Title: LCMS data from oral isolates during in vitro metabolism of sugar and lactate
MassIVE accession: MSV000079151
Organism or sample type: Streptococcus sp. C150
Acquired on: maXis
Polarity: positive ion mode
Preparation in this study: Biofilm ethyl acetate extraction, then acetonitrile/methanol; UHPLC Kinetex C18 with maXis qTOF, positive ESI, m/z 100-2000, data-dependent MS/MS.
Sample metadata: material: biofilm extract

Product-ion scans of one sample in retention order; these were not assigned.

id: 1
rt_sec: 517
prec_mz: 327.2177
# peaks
145.0740 <83>, 147.1187 <64>,
166.0440 <63>, 167.1382 <70>,
186.9811 <63>, 192.0302 <57>,
192.9607 <75>, 195.8855 <82>,
198.9221 <76>, 229.0312 <59>,
229.1246 <65>, 239.1304 <73>,
243.0455 <64>, 250.0702 <89>,
262.1401 <55>, 268.1807 <84>,
283.1007 <71>, 283.7205 <52>,
286.2840 <61>, 304.2804 <55>,
325.1765 <100>, 325.2749 <90>

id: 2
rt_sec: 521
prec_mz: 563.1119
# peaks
193.0740 <11>, 241.0762 <12>,
259.1359 <11>, 263.2012 <15>,
265.1387 <12>, 269.1298 <15>,
360.8911 <10>, 376.9834 <10>,
411.9316 <11>, 418.8391 <10>,
428.9679 <11>, 430.8950 <11>,
436.1159 <10>, 467.2238 <12>,
471.2892 <12>, 482.7117 <15>,
490.9449 <14>, 496.0290 <11>,
512.1139 <12>, 519.1274 <10>,
545.0118 <11>, 563.1045 <100>

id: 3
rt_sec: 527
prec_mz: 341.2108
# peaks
105.0327 <11>, 136.0755 <15>,
144.9469 <16>, 151.1089 <15>,
156.0911 <14>, 159.0138 <11>,
197.1101 <14>, 204.9371 <11>,
211.1054 <12>, 252.9454 <12>,
278.9284 <14>, 282.2741 <10>,
295.1947 <11>, 298.1701 <14>,
299.1572 <9>, 303.2258 <10>,
305.2391 <21>, 307.0185 <9>,
325.2325 <11>, 326.1951 <12>,
339.1833 <10>, 341.2103 <100>

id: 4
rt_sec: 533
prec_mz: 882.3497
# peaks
96.9209 <9>, 189.0113 <15>,
214.9746 <11>, 263.1657 <12>,
318.1084 <12>, 327.1989 <9>,
428.0493 <12>, 457.2589 <9>,
458.8903 <10>, 557.1602 <17>,
558.1597 <12>, 566.8256 <11>,
615.1982 <11>, 616.1771 <100>,
617.1745 <46>, 620.6637 <10>,
626.3038 <11>, 644.0176 <10>,
692.4623 <12>, 770.7787 <11>,
798.1519 <9>, 882.3478 <18>

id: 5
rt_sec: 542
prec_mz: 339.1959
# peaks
129.9861 <8>, 133.1064 <11>,
158.1091 <7>, 158.9234 <9>,
184.9429 <8>, 198.1845 <8>,
239.9157 <7>, 271.0136 <9>,
273.2122 <10>, 278.1697 <8>,
284.1831 <8>, 295.2015 <8>,
299.1709 <21>, 300.2045 <10>,
301.2140 <8>, 315.8759 <9>,
323.0218 <9>, 332.9112 <10>,
337.1026 <20>, 337.1747 <21>,
337.2240 <8>, 339.1928 <100>

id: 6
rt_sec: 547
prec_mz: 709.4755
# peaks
165.0683 <67>, 184.0778 <73>,
280.8148 <59>, 299.1021 <73>,
320.2237 <70>, 343.1340 <77>,
393.2844 <67>, 413.9171 <61>,
431.9738 <80>, 457.3608 <67>,
529.7279 <63>, 559.2743 <82>,
579.8821 <67>, 582.0215 <94>,
605.5057 <91>, 605.7411 <65>,
616.1795 <59>, 628.2075 <62>,
644.0284 <100>, 661.2532 <70>,
689.3755 <66>, 706.9703 <72>

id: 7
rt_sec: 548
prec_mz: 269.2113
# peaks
95.0898 <8>, 97.1051 <8>,
97.9896 <11>, 98.9890 <11>,
111.0015 <12>, 120.9897 <11>,
129.0688 <7>, 144.9277 <24>,
156.8927 <11>, 178.9034 <7>,
180.0152 <12>, 184.0913 <10>,
188.9127 <8>, 219.0879 <12>,
223.2105 <12>, 235.1035 <8>,
249.1300 <10>, 254.8226 <13>,
254.8703 <11>, 260.0561 <11>,
267.2102 <9>, 269.2082 <100>

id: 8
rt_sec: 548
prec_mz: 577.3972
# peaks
104.1026 <8>, 184.0697 <7>,
240.1407 <10>, 247.2113 <7>,
252.0188 <7>, 264.9767 <6>,
286.1593 <8>, 322.8895 <9>,
358.8524 <7>, 372.8639 <6>,
401.6720 <6>, 404.9172 <6>,
428.8482 <10>, 466.5400 <9>,
481.7763 <6>, 491.3726 <7>,
513.0059 <7>, 531.6442 <7>,
535.1512 <6>, 535.3768 <6>,
537.0174 <8>, 577.3932 <100>

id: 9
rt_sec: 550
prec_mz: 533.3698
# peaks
131.0775 <7>, 159.1192 <6>,
162.0522 <9>, 264.1415 <7>,
269.8844 <7>, 277.0025 <9>,
277.1715 <7>, 309.8670 <7>,
311.2207 <8>, 345.9415 <8>,
346.9527 <8>, 389.2599 <12>,
389.2912 <8>, 425.1799 <7>,
453.2670 <6>, 470.1146 <7>,
485.7902 <9>, 493.2978 <6>,
509.4914 <6>, 522.2152 <7>,
531.2955 <9>, 533.3645 <100>

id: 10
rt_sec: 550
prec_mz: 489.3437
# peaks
146.0560 <5>, 173.0760 <13>,
184.0643 <6>, 263.0913 <7>,
288.8453 <5>, 311.2137 <5>,
328.1461 <6>, 345.0906 <6>,
351.1319 <5>, 394.1175 <7>,
402.0549 <8>, 412.8570 <6>,
423.7243 <7>, 428.8688 <7>,
432.1557 <6>, 440.2191 <7>,
442.8830 <6>, 456.2973 <5>,
460.1869 <7>, 477.0657 <6>,
487.2827 <6>, 489.3375 <100>

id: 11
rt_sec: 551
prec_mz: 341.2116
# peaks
100.9930 <7>, 105.0306 <12>,
132.0363 <6>, 157.0149 <8>,
159.8933 <8>, 177.9066 <7>,
184.0726 <8>, 219.0142 <8>,
243.9522 <7>, 247.9283 <8>,
265.1322 <7>, 272.9467 <8>,
276.9628 <7>, 295.8344 <7>,
297.9261 <7>, 300.1355 <9>,
305.2739 <7>, 313.9934 <7>,
321.2216 <8>, 332.7333 <8>,
339.1912 <15>, 341.2089 <100>

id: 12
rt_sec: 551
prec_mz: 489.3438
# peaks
101.9513 <12>, 149.0536 <15>,
149.1046 <12>, 202.1630 <11>,
304.9193 <10>, 319.3944 <12>,
335.1955 <10>, 363.9219 <12>,
373.0906 <12>, 385.2352 <11>,
401.1656 <11>, 425.1306 <10>,
430.7750 <11>, 430.8163 <10>,
431.2543 <10>, 431.4982 <11>,
441.0588 <10>, 445.8069 <13>,
446.2945 <11>, 465.7064 <10>,
471.2242 <10>, 489.3394 <100>

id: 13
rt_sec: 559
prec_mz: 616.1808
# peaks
193.0547 <4>, 317.1010 <4>,
319.2167 <4>, 337.2145 <4>,
365.1367 <8>, 382.9380 <4>,
415.4330 <4>, 423.0038 <4>,
497.0579 <4>, 499.1427 <5>,
529.6594 <4>, 543.1580 <5>,
555.1636 <14>, 557.1606 <44>,
557.2478 <4>, 558.1636 <22>,
559.1680 <7>, 587.8890 <4>,
602.0685 <3>, 609.1602 <5>,
614.1849 <4>, 616.1760 <100>

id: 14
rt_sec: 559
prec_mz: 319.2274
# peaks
105.0327 <30>, 109.1058 <32>,
121.0664 <33>, 121.0992 <30>,
174.9013 <36>, 181.1063 <37>,
184.0724 <31>, 193.9793 <32>,
199.1424 <39>, 202.9505 <47>,
215.0242 <35>, 247.1707 <32>,
247.8595 <33>, 278.1765 <36>,
280.2349 <33>, 285.2175 <35>,
295.1811 <36>, 301.1879 <31>,
301.2177 <100>, 302.2192 <32>,
317.1719 <31>, 317.2085 <63>

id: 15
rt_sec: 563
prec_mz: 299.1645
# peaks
124.9999 <9>, 131.1049 <12>,
146.1041 <10>, 155.0807 <9>,
158.1091 <9>, 180.9670 <10>,
186.9184 <9>, 187.1143 <11>,
194.9839 <10>, 228.0412 <10>,
251.9935 <9>, 257.2458 <16>,
258.2800 <34>, 259.2822 <10>,
263.2301 <16>, 274.9131 <9>,
275.2607 <9>, 279.1065 <10>,
279.1331 <11>, 284.1495 <10>,
285.9303 <9>, 299.1616 <100>

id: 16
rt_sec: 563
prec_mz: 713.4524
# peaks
263.1720 <13>, 274.9989 <8>,
313.1089 <10>, 341.2123 <9>,
351.1915 <10>, 366.1234 <12>,
402.8494 <9>, 486.4791 <11>,
502.9763 <13>, 553.7905 <8>,
568.0198 <11>, 575.8491 <9>,
583.8906 <11>, 587.1266 <9>,
588.9122 <9>, 591.3391 <9>,
631.3788 <12>, 632.3694 <12>,
643.1296 <11>, 644.0189 <8>,
692.0900 <10>, 713.4427 <100>

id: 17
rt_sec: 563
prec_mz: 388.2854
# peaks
95.0859 <78>, 144.0952 <80>,
159.0298 <70>, 161.1970 <80>,
226.0889 <54>, 254.9438 <57>,
255.0895 <100>, 267.2654 <65>,
272.9007 <58>, 284.2636 <58>,
294.9030 <80>, 295.8549 <70>,
298.0257 <53>, 311.1996 <67>,
317.1930 <57>, 328.8711 <58>,
367.1256 <60>, 369.1914 <59>,
369.8762 <82>, 373.9660 <69>,
377.1378 <71>, 380.7834 <75>

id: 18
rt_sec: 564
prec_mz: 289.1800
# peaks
105.0714 <11>, 107.0863 <13>,
107.9613 <11>, 133.9732 <12>,
141.0700 <15>, 144.9661 <12>,
163.0316 <13>, 163.0748 <11>,
170.0685 <11>, 184.0895 <14>,
199.1553 <13>, 223.9425 <13>,
230.8750 <13>, 243.2067 <11>,
246.1048 <13>, 254.9942 <15>,
269.1967 <16>, 274.2272 <12>,
281.9431 <11>, 287.2151 <11>,
287.2415 <11>, 289.1758 <100>

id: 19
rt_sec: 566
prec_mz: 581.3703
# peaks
136.9242 <12>, 171.0588 <12>,
177.1667 <11>, 199.0939 <11>,
210.0772 <11>, 214.1349 <9>,
223.0321 <9>, 271.1544 <9>,
293.2113 <10>, 347.1640 <9>,
359.1992 <9>, 388.8921 <13>,
396.0083 <8>, 436.0367 <12>,
437.9505 <10>, 482.9301 <10>,
494.2663 <11>, 515.6099 <10>,
531.1304 <8>, 543.5444 <9>,
548.7161 <9>, 581.3644 <100>

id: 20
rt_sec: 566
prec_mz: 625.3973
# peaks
125.9912 <4>, 190.9752 <3>,
227.9913 <3>, 229.9221 <4>,
290.9277 <4>, 331.9506 <7>,
349.9690 <3>, 351.9524 <4>,
393.9650 <12>, 413.9744 <6>,
455.9850 <4>, 475.9977 <5>,
476.9945 <4>, 477.9831 <8>,
478.9867 <4>, 540.0048 <16>,
540.9984 <4>, 558.0170 <6>,
559.0222 <5>, 622.0283 <100>,
623.0289 <41>, 625.3907 <9>

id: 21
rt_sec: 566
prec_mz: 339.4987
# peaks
109.0995 <70>, 134.9992 <57>,
161.1338 <69>, 201.9395 <62>,
247.1174 <77>, 265.1257 <64>,
276.8634 <56>, 279.2162 <52>,
280.1948 <62>, 289.0652 <58>,
289.9320 <51>, 293.2011 <62>,
295.8344 <62>, 297.2155 <73>,
299.1517 <69>, 316.6580 <64>,
322.9610 <100>, 325.2145 <61>,
336.1617 <65>, 337.1074 <56>,
337.1805 <65>, 337.2609 <58>

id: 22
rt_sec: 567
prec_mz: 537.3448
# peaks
105.0695 <10>, 137.1012 <11>,
150.9719 <11>, 156.0761 <11>,
158.0640 <13>, 184.0750 <9>,
199.0904 <10>, 217.1039 <12>,
230.1527 <14>, 258.0700 <11>,
258.8795 <12>, 271.1511 <17>,
291.9143 <11>, 300.9220 <11>,
304.1552 <11>, 370.4160 <11>,
377.0450 <10>, 394.3585 <9>,
441.7653 <11>, 478.7711 <11>,
494.8725 <13>, 537.3420 <100>

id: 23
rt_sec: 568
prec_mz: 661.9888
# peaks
95.0859 <12>, 341.2054 <31>,
342.2151 <13>, 343.2250 <21>,
365.1301 <12>, 398.8847 <12>,
406.9620 <14>, 492.0961 <12>,
494.9212 <12>, 528.3407 <12>,
548.1567 <13>, 577.1343 <12>,
581.8724 <13>, 591.0874 <12>,
604.4094 <14>, 606.8239 <13>,
619.1964 <19>, 629.3950 <13>,
632.7146 <17>, 643.3515 <13>,
646.9000 <16>, 659.9814 <100>

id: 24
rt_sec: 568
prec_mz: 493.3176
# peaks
163.0748 <10>, 164.0853 <8>,
168.0502 <9>, 172.0310 <9>,
216.1227 <9>, 242.9460 <8>,
265.1710 <9>, 279.9183 <9>,
337.0197 <8>, 343.0786 <7>,
355.0359 <8>, 381.1861 <11>,
386.1379 <10>, 391.8647 <8>,
405.8708 <8>, 423.9496 <7>,
450.0188 <8>, 455.8425 <10>,
463.5143 <12>, 464.3116 <10>,
473.1269 <7>, 493.3127 <100>

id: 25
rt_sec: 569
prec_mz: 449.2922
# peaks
156.0786 <13>, 180.9643 <12>,
210.0771 <15>, 243.1167 <11>,
254.0607 <15>, 271.9087 <11>,
283.0034 <12>, 318.0939 <12>,
324.9274 <13>, 341.2372 <12>,
342.9017 <12>, 359.2478 <13>,
367.2209 <17>, 369.9106 <16>,
379.1153 <16>, 387.2572 <12>,
403.2409 <15>, 405.1680 <13>,
427.2259 <13>, 429.0295 <14>,
433.0456 <11>, 449.2869 <100>

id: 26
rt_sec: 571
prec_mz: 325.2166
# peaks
175.1487 <5>, 194.9617 <6>,
202.0216 <5>, 203.1461 <6>,
216.9193 <6>, 220.1762 <5>,
236.9104 <6>, 249.2619 <6>,
249.8970 <6>, 250.9552 <5>,
263.0365 <5>, 264.9281 <6>,
282.1202 <5>, 284.7470 <6>,
285.2704 <7>, 286.2854 <6>,
295.1741 <5>, 299.1503 <6>,
316.7502 <5>, 323.1935 <11>,
323.2201 <6>, 325.2140 <100>

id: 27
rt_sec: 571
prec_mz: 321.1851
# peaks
107.0818 <18>, 117.0685 <13>,
119.0840 <15>, 145.1051 <11>,
162.9427 <10>, 167.1073 <11>,
197.1380 <12>, 201.1230 <14>,
203.1716 <13>, 233.1546 <13>,
254.2162 <14>, 262.1528 <13>,
265.1516 <16>, 275.1607 <16>,
275.2366 <11>, 277.1019 <12>,
284.8914 <14>, 285.2207 <11>,
286.2266 <12>, 308.2192 <13>,
319.2628 <12>, 321.1825 <100>

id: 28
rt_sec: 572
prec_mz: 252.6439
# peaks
102.9262 <15>, 118.9213 <59>,
121.1101 <18>, 123.1180 <17>,
127.0016 <13>, 135.1161 <14>,
136.9301 <100>, 136.9521 <15>,
144.9421 <18>, 150.1319 <18>,
154.9425 <54>, 169.9907 <13>,
172.9482 <18>, 180.9966 <16>,
203.9496 <19>, 210.1464 <21>,
212.1070 <17>, 212.9546 <18>,
213.9195 <14>, 228.9889 <18>,
231.1200 <16>, 235.0974 <14>

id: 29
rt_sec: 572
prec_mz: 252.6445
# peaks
93.0688 <11>, 98.9771 <10>,
101.9473 <11>, 118.9195 <99>,
122.1043 <10>, 122.9106 <10>,
135.1161 <12>, 136.9302 <100>,
145.9550 <13>, 148.8958 <14>,
152.9026 <9>, 154.9407 <30>,
172.9521 <29>, 175.9530 <10>,
186.9402 <10>, 192.9385 <10>,
194.9284 <17>, 204.9485 <11>,
209.1034 <11>, 210.9665 <10>,
213.9224 <14>, 215.1788 <10>

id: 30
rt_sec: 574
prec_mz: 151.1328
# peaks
108.0817 <2>, 120.0827 <6>,
132.0051 <2>, 134.0961 <23>,
135.1037 <100>, 136.1072 <16>,
149.1211 <2>, 151.1313 <28>

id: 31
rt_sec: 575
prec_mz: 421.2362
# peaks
105.0359 <10>, 136.0708 <5>,
136.9335 <9>, 137.0453 <7>,
146.9858 <6>, 156.8977 <5>,
160.9874 <6>, 184.0699 <6>,
216.9867 <6>, 221.1162 <6>,
231.8982 <7>, 256.9013 <5>,
321.1397 <7>, 331.2180 <6>,
337.2018 <5>, 352.0498 <5>,
365.1399 <8>, 376.9639 <6>,
396.1747 <5>, 403.9926 <5>,
411.2208 <5>, 421.2332 <100>

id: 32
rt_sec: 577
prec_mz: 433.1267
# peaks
105.0326 <29>, 138.9811 <13>,
160.9923 <13>, 163.0696 <17>,
164.0776 <18>, 195.1145 <12>,
219.1732 <15>, 225.0547 <13>,
236.8582 <12>, 290.1252 <16>,
297.9844 <13>, 313.0595 <13>,
331.9858 <15>, 355.9739 <15>,
365.1323 <100>, 366.1384 <34>,
367.1466 <19>, 397.3321 <14>,
405.1694 <13>, 406.1474 <15>,
430.3908 <15>, 431.0930 <14>

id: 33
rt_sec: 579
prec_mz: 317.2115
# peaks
131.0844 <8>, 149.1339 <11>,
163.1104 <7>, 179.0046 <8>,
180.9831 <8>, 185.1053 <10>,
187.1117 <7>, 197.0152 <7>,
216.1872 <10>, 238.9549 <8>,
254.0703 <10>, 258.9662 <8>,
270.3130 <8>, 284.1530 <9>,
284.8244 <7>, 287.1466 <8>,
289.2176 <8>, 292.9968 <10>,
297.1817 <7>, 315.1979 <10>,
315.2326 <10>, 317.2072 <100>

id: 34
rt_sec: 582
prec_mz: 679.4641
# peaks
105.0368 <5>, 163.0774 <5>,
215.1030 <5>, 285.9877 <7>,
320.1953 <7>, 327.6922 <5>,
339.1843 <12>, 341.2012 <5>,
357.1768 <6>, 363.1784 <6>,
365.1352 <32>, 366.1327 <13>,
448.1129 <6>, 499.9996 <7>,
545.1885 <5>, 548.8470 <5>,
564.1280 <6>, 573.3735 <6>,
575.1190 <6>, 617.1929 <5>,
677.3820 <7>, 679.4563 <100>

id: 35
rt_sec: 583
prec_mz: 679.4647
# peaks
105.0348 <6>, 135.0121 <6>,
163.0698 <5>, 269.1103 <6>,
283.0237 <6>, 319.2026 <8>,
337.1059 <5>, 341.2041 <16>,
364.9745 <5>, 365.1335 <50>,
399.1156 <5>, 444.0903 <5>,
541.0468 <5>, 546.9324 <6>,
557.1493 <5>, 610.9839 <6>,
611.7860 <6>, 654.3271 <7>,
656.1662 <7>, 661.3354 <6>,
677.3876 <7>, 679.4588 <100>

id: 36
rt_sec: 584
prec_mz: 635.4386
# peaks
291.2260 <5>, 317.0691 <7>,
365.1359 <24>, 365.1721 <6>,
366.1392 <10>, 369.8802 <6>,
376.8983 <5>, 431.9159 <6>,
434.8865 <6>, 461.9647 <8>,
462.7179 <6>, 475.2203 <6>,
487.1204 <6>, 489.9355 <5>,
494.8108 <7>, 499.0520 <7>,
518.9188 <6>, 519.9938 <6>,
574.8038 <6>, 576.1501 <5>,
590.9667 <6>, 635.4301 <100>

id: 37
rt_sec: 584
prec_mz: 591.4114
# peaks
325.8035 <5>, 326.9108 <4>,
328.2688 <5>, 344.1782 <4>,
347.9804 <3>, 367.0984 <4>,
367.1429 <5>, 371.1673 <4>,
423.1675 <5>, 438.0006 <4>,
445.0972 <4>, 451.2610 <4>,
480.5802 <3>, 508.7731 <7>,
550.6107 <4>, 553.1212 <4>,
554.1514 <4>, 556.3367 <5>,
556.8546 <5>, 560.7485 <4>,
571.3117 <5>, 591.4055 <100>

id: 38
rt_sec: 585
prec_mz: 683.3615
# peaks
92.0273 <2>, 212.0086 <3>,
223.0679 <4>, 247.0800 <3>,
262.0982 <2>, 341.2097 <100>,
341.7642 <3>, 342.2130 <24>,
343.2160 <4>, 365.1345 <83>,
366.1363 <18>, 372.1573 <3>,
394.3393 <3>, 469.7956 <3>,
538.3929 <3>, 617.8309 <2>,
629.1010 <3>, 654.1622 <3>,
656.1733 <6>, 658.3039 <2>,
680.5319 <3>, 681.1290 <3>

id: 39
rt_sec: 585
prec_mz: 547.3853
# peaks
123.0011 <3>, 160.9294 <4>,
184.0743 <6>, 190.9314 <5>,
243.9461 <3>, 327.2276 <3>,
341.2139 <7>, 342.2021 <3>,
344.2226 <4>, 365.1434 <4>,
393.1898 <3>, 411.0355 <4>,
426.0095 <4>, 431.3703 <4>,
445.2863 <4>, 455.3246 <4>,
476.5055 <4>, 477.8444 <4>,
505.8820 <4>, 515.3301 <3>,
545.0398 <4>, 547.3796 <100>

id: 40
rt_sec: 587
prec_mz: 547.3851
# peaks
107.9676 <6>, 149.1413 <7>,
166.0594 <5>, 184.0746 <35>,
185.0784 <5>, 260.9622 <4>,
271.9648 <5>, 386.0954 <6>,
395.7237 <5>, 406.2523 <5>,
412.8857 <6>, 459.0184 <5>,
476.8359 <4>, 481.5235 <4>,
487.1339 <4>, 491.1305 <5>,
499.1236 <5>, 506.3389 <5>,
521.1703 <7>, 522.0203 <5>,
529.1057 <4>, 547.3821 <100>

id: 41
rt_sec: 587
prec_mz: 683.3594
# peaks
119.0081 <8>, 297.2055 <7>,
341.2090 <100>, 342.2172 <13>,
343.2210 <10>, 365.1363 <57>,
366.1373 <13>, 367.1323 <8>,
367.1937 <8>, 370.2097 <7>,
371.1676 <7>, 378.8794 <8>,
438.2426 <8>, 482.8563 <8>,
529.7192 <7>, 573.9601 <8>,
593.6602 <10>, 612.1458 <7>,
638.1586 <9>, 656.1620 <9>,
657.1763 <10>, 679.3076 <9>

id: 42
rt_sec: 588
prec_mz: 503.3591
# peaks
133.0904 <5>, 215.0710 <6>,
283.1678 <6>, 293.2151 <5>,
309.0481 <5>, 316.8709 <5>,
324.7234 <6>, 334.2237 <5>,
341.2065 <5>, 342.9243 <5>,
371.1484 <6>, 420.1641 <5>,
436.9312 <5>, 443.3107 <5>,
459.1207 <6>, 460.1835 <5>,
464.1877 <8>, 469.4767 <5>,
475.0341 <5>, 483.1974 <6>,
501.5764 <5>, 503.3542 <100>

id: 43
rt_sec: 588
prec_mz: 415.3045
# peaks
130.0859 <6>, 136.9306 <9>,
154.9269 <5>, 154.9426 <5>,
218.8701 <6>, 236.8432 <7>,
251.1384 <8>, 257.8626 <7>,
266.9340 <6>, 271.8893 <5>,
325.2328 <6>, 340.0483 <6>,
345.1945 <5>, 355.9069 <5>,
358.2045 <6>, 373.2409 <6>,
395.7513 <8>, 396.3415 <5>,
402.6861 <6>, 413.2457 <6>,
413.2983 <13>, 415.3045 <100>

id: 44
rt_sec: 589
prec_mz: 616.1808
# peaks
325.2153 <5>, 327.2294 <5>,
329.8826 <5>, 341.2125 <7>,
396.3809 <5>, 438.1465 <5>,
471.1035 <5>, 477.9793 <6>,
503.2891 <5>, 540.3387 <6>,
555.1621 <5>, 555.2484 <5>,
556.1597 <5>, 557.1613 <50>,
558.1659 <21>, 558.4324 <7>,
559.1484 <5>, 559.1863 <7>,
595.4700 <5>, 606.2706 <5>,
614.1722 <6>, 616.1730 <100>

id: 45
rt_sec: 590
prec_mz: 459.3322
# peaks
138.9226 <8>, 154.9247 <8>,
157.0749 <6>, 172.1173 <7>,
195.9273 <6>, 228.1315 <7>,
261.1293 <8>, 265.0222 <5>,
273.8748 <6>, 299.1814 <6>,
329.2648 <8>, 358.0650 <8>,
363.2011 <5>, 369.1687 <5>,
395.9254 <6>, 396.1947 <7>,
412.9098 <7>, 413.1929 <7>,
417.4474 <7>, 418.1389 <5>,
435.7961 <6>, 459.3297 <100>

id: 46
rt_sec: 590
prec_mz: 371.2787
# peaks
118.0050 <6>, 123.1225 <5>,
159.0841 <6>, 199.0372 <7>,
266.9371 <6>, 274.8671 <6>,
290.9973 <6>, 311.2139 <6>,
316.0989 <7>, 328.2343 <5>,
329.2447 <6>, 330.9752 <6>,
335.2887 <8>, 339.0050 <5>,
342.0807 <7>, 349.0040 <6>,
352.7337 <6>, 353.9622 <9>,
354.3241 <6>, 369.1573 <7>,
369.2567 <6>, 371.2750 <100>

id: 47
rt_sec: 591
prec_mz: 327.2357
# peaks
104.0580 <8>, 130.0660 <18>,
131.0844 <10>, 144.0928 <7>,
157.1047 <6>, 170.0945 <8>,
196.1083 <7>, 203.0384 <8>,
214.9337 <7>, 217.0454 <7>,
222.9935 <7>, 226.1728 <8>,
228.1194 <7>, 285.2769 <9>,
285.3048 <7>, 287.2005 <7>,
303.0561 <7>, 305.9872 <7>,
310.2155 <21>, 311.2156 <7>,
325.2126 <24>, 327.2389 <100>

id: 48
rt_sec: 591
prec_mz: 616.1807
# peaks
123.1180 <7>, 173.1370 <7>,
282.1939 <8>, 304.2178 <7>,
308.1284 <6>, 325.2218 <6>,
327.2224 <10>, 360.1505 <9>,
412.4771 <6>, 416.1918 <7>,
422.2796 <7>, 495.1429 <6>,
498.1461 <10>, 539.6356 <6>,
539.8206 <7>, 557.1641 <59>,
558.1653 <29>, 559.1633 <8>,
560.1595 <8>, 573.0255 <6>,
614.1811 <7>, 616.1749 <100>

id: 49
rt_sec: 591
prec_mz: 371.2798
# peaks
138.9132 <5>, 145.1003 <5>,
247.9333 <5>, 251.1508 <5>,
273.0060 <5>, 274.9389 <6>,
297.9846 <5>, 300.0012 <5>,
313.2112 <5>, 314.2040 <5>,
319.1918 <5>, 333.1390 <5>,
334.9952 <6>, 335.2830 <6>,
337.0710 <6>, 338.0034 <6>,
352.0238 <6>, 355.9592 <6>,
359.0146 <5>, 369.2486 <9>,
369.3063 <9>, 371.2768 <100>

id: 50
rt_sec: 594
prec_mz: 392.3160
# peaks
101.9473 <14>, 196.0861 <13>,
224.0826 <11>, 225.9424 <11>,
228.2126 <13>, 270.9318 <11>,
285.1066 <11>, 307.0011 <18>,
315.0524 <11>, 334.1798 <14>,
339.8647 <16>, 347.9731 <12>,
348.9965 <29>, 349.8578 <11>,
350.8934 <14>, 353.9383 <14>,
357.9633 <13>, 360.0063 <14>,
363.0228 <13>, 371.7696 <13>,
390.2969 <43>, 392.3149 <100>

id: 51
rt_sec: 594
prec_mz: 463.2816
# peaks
127.1474 <12>, 151.1139 <10>,
172.0833 <11>, 197.9213 <13>,
287.1129 <12>, 301.8931 <10>,
322.9719 <15>, 331.1199 <13>,
339.1973 <12>, 376.2148 <10>,
391.4042 <12>, 400.7832 <12>,
401.9314 <14>, 413.1524 <10>,
417.0733 <11>, 420.2495 <12>,
423.2412 <12>, 439.2094 <14>,
441.1802 <15>, 446.2695 <14>,
461.2037 <10>, 463.2798 <100>

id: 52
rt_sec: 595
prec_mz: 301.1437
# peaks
142.9365 <12>, 161.0531 <11>,
161.1364 <11>, 163.1536 <10>,
165.1706 <12>, 171.1161 <10>,
172.9538 <15>, 173.1293 <11>,
185.1297 <10>, 187.0763 <10>,
201.0977 <11>, 203.1461 <13>,
205.1280 <10>, 220.9743 <13>,
227.9120 <11>, 228.1795 <10>,
259.0975 <10>, 261.1357 <13>,
283.1989 <11>, 284.2134 <12>,
285.2244 <11>, 301.1415 <100>

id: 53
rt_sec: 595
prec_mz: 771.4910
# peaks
137.0477 <9>, 176.9867 <7>,
184.0967 <7>, 226.9486 <8>,
262.1078 <7>, 319.1918 <8>,
331.1706 <7>, 456.9141 <8>,
471.0818 <8>, 481.0428 <13>,
482.5717 <10>, 483.9323 <8>,
593.2428 <10>, 600.5117 <7>,
609.8282 <9>, 611.7858 <7>,
615.8783 <9>, 618.0137 <7>,
626.1791 <8>, 653.3295 <7>,
682.8179 <9>, 771.4861 <100>

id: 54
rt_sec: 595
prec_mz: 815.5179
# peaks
184.0751 <8>, 439.1592 <7>,
442.7910 <10>, 460.2382 <7>,
467.3184 <10>, 472.2228 <9>,
488.8921 <9>, 515.1538 <11>,
523.0662 <12>, 535.1421 <12>,
575.1093 <8>, 579.3551 <9>,
602.0244 <9>, 604.0379 <9>,
622.0475 <9>, 624.0047 <8>,
644.0436 <10>, 705.9653 <13>,
727.4789 <9>, 758.0735 <8>,
813.9891 <10>, 815.5151 <100>

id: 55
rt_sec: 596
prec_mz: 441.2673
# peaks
189.0495 <10>, 212.1563 <9>,
222.1681 <10>, 257.1822 <9>,
281.1818 <11>, 294.9828 <10>,
295.9372 <11>, 296.9823 <11>,
303.2432 <11>, 331.1018 <9>,
332.3378 <11>, 365.1988 <10>,
369.0998 <10>, 373.2291 <9>,
398.0229 <10>, 398.1102 <9>,
400.2335 <11>, 416.1024 <10>,
416.2446 <12>, 422.1324 <9>,
430.1805 <14>, 441.2632 <100>

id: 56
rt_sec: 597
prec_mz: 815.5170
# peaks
184.0751 <6>, 247.0142 <5>,
264.2677 <5>, 289.2447 <6>,
313.2217 <5>, 371.1559 <5>,
434.2186 <7>, 506.2400 <9>,
507.8936 <6>, 577.5555 <5>,
614.4469 <5>, 621.1098 <6>,
638.3693 <6>, 646.8143 <6>,
703.7357 <5>, 740.9874 <6>,
775.0776 <5>, 782.9540 <7>,
799.3553 <5>, 812.4795 <6>,
813.4612 <5>, 815.5120 <100>

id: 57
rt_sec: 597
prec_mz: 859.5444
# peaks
271.1578 <12>, 306.9034 <9>,
332.9476 <9>, 364.8300 <10>,
420.9393 <11>, 429.0421 <9>,
434.9073 <8>, 482.5411 <13>,
518.7693 <10>, 569.1874 <8>,
611.3626 <9>, 616.2339 <11>,
622.0377 <10>, 641.7880 <8>,
645.0037 <11>, 647.1552 <12>,
657.1248 <10>, 719.7379 <8>,
745.8819 <10>, 746.7524 <9>,
822.9394 <10>, 859.5356 <100>

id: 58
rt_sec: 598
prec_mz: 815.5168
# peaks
184.0712 <14>, 292.0170 <6>,
353.1712 <6>, 413.9700 <6>,
471.1381 <8>, 475.9105 <6>,
505.8641 <8>, 548.6466 <7>,
567.7451 <6>, 615.1658 <11>,
621.0406 <6>, 647.9489 <6>,
648.0907 <7>, 675.0916 <6>,
679.8468 <6>, 720.8651 <6>,
726.0628 <6>, 768.1566 <6>,
777.0238 <6>, 787.2648 <8>,
813.7017 <6>, 815.5104 <100>

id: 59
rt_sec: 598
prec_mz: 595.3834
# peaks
161.1340 <15>, 310.1896 <15>,
321.1754 <16>, 341.2089 <16>,
348.2925 <16>, 365.0202 <15>,
401.9754 <20>, 427.2180 <13>,
448.2098 <13>, 464.2609 <14>,
467.7575 <14>, 469.2264 <14>,
477.1530 <16>, 477.3748 <15>,
479.1897 <14>, 511.0638 <17>,
532.2045 <14>, 535.1331 <14>,
561.7199 <12>, 593.3716 <22>,
593.6018 <13>, 595.3811 <100>

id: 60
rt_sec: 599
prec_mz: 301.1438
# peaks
103.0737 <9>, 112.9897 <9>,
118.9386 <9>, 131.0844 <9>,
133.0261 <11>, 136.9382 <9>,
151.1310 <8>, 157.0998 <8>,
157.9140 <9>, 166.0722 <12>,
171.1132 <9>, 184.0710 <9>,
199.1495 <10>, 204.9942 <11>,
222.1800 <9>, 246.9455 <9>,
253.0816 <9>, 253.1892 <10>,
255.2009 <8>, 255.2263 <8>,
283.0437 <10>, 301.1406 <100>

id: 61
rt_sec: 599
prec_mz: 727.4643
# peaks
133.0927 <3>, 156.0713 <4>,
200.1056 <3>, 243.9399 <4>,
264.9962 <5>, 331.1707 <4>,
357.1618 <4>, 375.1965 <3>,
416.1838 <3>, 416.7442 <3>,
463.2533 <4>, 589.5665 <5>,
597.8812 <3>, 604.3170 <3>,
641.3503 <4>, 642.3752 <4>,
663.9993 <3>, 679.9297 <4>,
690.0919 <4>, 702.0158 <3>,
707.8810 <3>, 727.4591 <100>

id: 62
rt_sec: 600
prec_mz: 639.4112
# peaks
171.0589 <6>, 199.0849 <6>,
207.9855 <6>, 224.9504 <5>,
259.1124 <6>, 301.1329 <5>,
323.2044 <5>, 338.1169 <5>,
341.2322 <5>, 341.8930 <5>,
342.2033 <5>, 355.3250 <6>,
360.2186 <6>, 364.2870 <5>,
391.1865 <6>, 414.9180 <7>,
441.2259 <6>, 497.1689 <5>,
539.1366 <5>, 553.9969 <5>,
559.1898 <6>, 639.4074 <100>

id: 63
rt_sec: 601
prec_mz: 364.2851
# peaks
105.0673 <8>, 149.0269 <9>,
177.1270 <8>, 202.9618 <10>,
239.1518 <9>, 243.1602 <8>,
245.0383 <9>, 266.9142 <8>,
270.2344 <9>, 272.2666 <11>,
289.0991 <10>, 303.1808 <8>,
316.1094 <12>, 317.7569 <8>,
323.1956 <8>, 325.2118 <13>,
327.2347 <12>, 340.0444 <8>,
349.2708 <8>, 359.8370 <8>,
360.8835 <10>, 364.2819 <100>
